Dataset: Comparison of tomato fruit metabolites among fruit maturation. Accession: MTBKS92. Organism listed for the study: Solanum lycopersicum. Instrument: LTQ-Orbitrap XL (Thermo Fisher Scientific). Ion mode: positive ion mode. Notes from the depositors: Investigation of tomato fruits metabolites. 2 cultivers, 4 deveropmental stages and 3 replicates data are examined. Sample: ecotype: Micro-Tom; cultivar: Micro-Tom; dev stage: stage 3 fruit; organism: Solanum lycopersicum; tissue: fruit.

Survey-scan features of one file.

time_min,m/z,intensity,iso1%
25.41,198.962,7.5e4,-
25.41,1042.321,7.4e4,-
25.43,578.347,3.2e5,-
25.43,352.846,2.0e5,-
25.43,529.774,1.8e5,-
25.43,969.023,1.7e5,77
25.43,978.029,1.4e5,-
25.43,1034.418,1.3e5,-
25.43,295.091,1.3e5,-
25.43,621.213,1.0e5,-
25.43,559.733,1.0e5,-
25.43,1061.564,5.3e4,-
25.45,133.050,2.0e5,-
25.45,578.144,1.2e5,-
25.45,577.880,1.1e5,-
25.45,577.974,9.7e4,-
25.45,576.378,7.2e4,-
25.45,118.786,6.6e4,-
25.47,198.882,1.9e5,-
25.47,118.618,1.8e5,-
25.47,555.260,1.2e5,-
25.47,104.088,8.0e4,-
25.47,117.729,7.9e4,-
25.47,122.343,7.4e4,-
25.47,577.837,6.8e4,-
25.47,119.341,5.6e4,-
25.47,578.693,5.5e4,-
25.49,118.675,3.1e5,-
25.49,118.619,2.8e5,-
25.49,295.097,2.8e5,-
25.49,577.846,2.3e5,93
25.49,122.288,2.2e5,-
25.49,577.826,2.0e5,-
25.49,460.163,1.8e5,-
25.49,1092.071,1.7e5,106
25.49,1058.566,1.7e5,-
25.49,561.256,1.5e5,-
25.49,578.273,1.4e5,-
25.49,122.399,1.3e5,-
25.49,527.310,1.3e5,-
